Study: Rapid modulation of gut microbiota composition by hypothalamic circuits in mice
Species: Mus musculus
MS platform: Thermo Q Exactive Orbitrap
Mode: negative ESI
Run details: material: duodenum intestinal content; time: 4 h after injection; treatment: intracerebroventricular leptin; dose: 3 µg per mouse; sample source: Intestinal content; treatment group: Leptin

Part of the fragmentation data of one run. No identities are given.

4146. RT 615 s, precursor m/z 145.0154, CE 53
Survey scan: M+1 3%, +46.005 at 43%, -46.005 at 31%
96.1121=60
91.9901=100
76.5768=48
72.6845=51
69.9732=44
60.1332=51
55.2365=45
52.2187=45
51.4362=39

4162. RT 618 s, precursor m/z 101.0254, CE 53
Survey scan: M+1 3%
101.0258=100
91.9915=22
84.9519=88
80.0465=20
57.0346=44

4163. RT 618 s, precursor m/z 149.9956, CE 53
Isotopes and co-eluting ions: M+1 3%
149.9957=100
117.3489=31
91.9905=67

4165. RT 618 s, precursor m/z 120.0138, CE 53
107.6459=72
94.7058=66
91.9894=100
76.5646=55
72.5539=55
69.9171=53
68.7556=60
67.6575=53
61.9883=67
56.5868=58

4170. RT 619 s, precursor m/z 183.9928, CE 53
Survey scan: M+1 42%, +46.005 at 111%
91.9913=19
80.9660=13
69.9992=35
68.9958=100

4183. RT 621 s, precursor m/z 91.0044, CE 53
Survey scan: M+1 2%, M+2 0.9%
69.0304=100
60.9278=100
57.2485=95
51.8172=78

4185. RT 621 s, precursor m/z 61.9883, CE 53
61.9884=100

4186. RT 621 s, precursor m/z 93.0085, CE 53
93.0103=100
79.0829=31
65.0147=54
58.9102=28

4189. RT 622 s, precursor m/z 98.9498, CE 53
98.9501=100
82.9546=19
81.0412=2
67.9977=2

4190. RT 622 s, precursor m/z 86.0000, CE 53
86.0000=100
57.8514=14
55.6982=15

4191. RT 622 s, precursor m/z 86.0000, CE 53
66.2011=100
63.4236=75
57.6822=93
52.6322=83

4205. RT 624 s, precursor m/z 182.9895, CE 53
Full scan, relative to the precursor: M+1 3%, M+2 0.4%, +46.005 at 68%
112.9871=26
68.9958=100

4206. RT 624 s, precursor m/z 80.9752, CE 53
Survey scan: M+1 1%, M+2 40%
79.1089=84
67.9293=100
66.0156=89
55.9523=70

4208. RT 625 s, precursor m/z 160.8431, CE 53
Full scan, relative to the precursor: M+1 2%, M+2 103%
160.8434=100
128.0349=2
91.9919=3
86.9668=2

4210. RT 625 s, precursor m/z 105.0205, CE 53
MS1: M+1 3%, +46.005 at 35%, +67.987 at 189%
105.0205=100
75.0093=30
72.9934=41
59.0139=46

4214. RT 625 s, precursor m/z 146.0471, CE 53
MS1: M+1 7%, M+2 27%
91.9913=100
66.1566=63

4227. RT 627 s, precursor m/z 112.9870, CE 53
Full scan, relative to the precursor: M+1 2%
112.9870=3
68.9958=100

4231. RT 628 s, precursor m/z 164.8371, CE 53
164.8376=100
145.6029=10
81.4742=9
68.6393=9
62.1912=9

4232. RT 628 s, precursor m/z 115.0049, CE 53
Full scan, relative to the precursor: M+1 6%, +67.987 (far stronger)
91.9921=100
87.0276=47
71.0140=77
52.0516=40

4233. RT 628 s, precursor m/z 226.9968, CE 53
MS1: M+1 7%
112.9894=100
91.9938=91
91.9880=80
83.0143=42
59.0138=55
51.9075=33

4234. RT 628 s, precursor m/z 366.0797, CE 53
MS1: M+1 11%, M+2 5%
366.0815=100
232.1976=34
143.0470=63
128.0372=58
91.9915=62
74.0248=53
62.0301=24
58.0298=39

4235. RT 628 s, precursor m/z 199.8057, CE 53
164.8379=100
162.8404=77
131.3701=37
110.3755=38
92.4543=36
91.9896=72
86.7142=30
77.3859=35
76.7034=34
72.7534=41
51.2555=34

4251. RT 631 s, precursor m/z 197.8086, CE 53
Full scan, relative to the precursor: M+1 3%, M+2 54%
197.8087=43
162.8406=100
160.8436=38
105.0349=6
91.9893=9

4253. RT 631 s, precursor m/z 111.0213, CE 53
111.0214=100
91.9922=13
85.2058=11
70.8315=11
68.3598=11

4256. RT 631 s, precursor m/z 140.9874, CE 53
101.2752=17
91.9901=38
85.4967=16
80.9656=100
77.5225=14
70.5582=14
70.1081=15
65.5211=14
63.6807=13
57.8321=17
51.2017=14

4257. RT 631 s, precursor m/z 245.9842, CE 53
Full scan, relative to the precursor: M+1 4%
146.7223=4
101.2057=3
91.9893=4
72.7606=3
69.3740=3
64.4013=4
61.9883=100
61.0699=3
52.8221=3

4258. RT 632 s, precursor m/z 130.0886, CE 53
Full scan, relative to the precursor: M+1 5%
130.0892=100
91.9905=28
88.0414=51
85.8748=28

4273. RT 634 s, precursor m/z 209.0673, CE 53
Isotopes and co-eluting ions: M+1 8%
179.0723=44
172.1833=46
142.9996=100
84.9251=54

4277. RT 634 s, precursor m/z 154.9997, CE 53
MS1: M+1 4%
152.3739=31
119.3352=36
86.9792=38
66.0978=33
56.3038=26
55.0188=100

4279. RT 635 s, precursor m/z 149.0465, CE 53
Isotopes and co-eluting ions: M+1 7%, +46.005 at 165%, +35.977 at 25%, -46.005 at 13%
117.1923=40
111.3799=38
91.9910=100
89.0253=51
88.2861=46
70.4222=36
63.8014=33
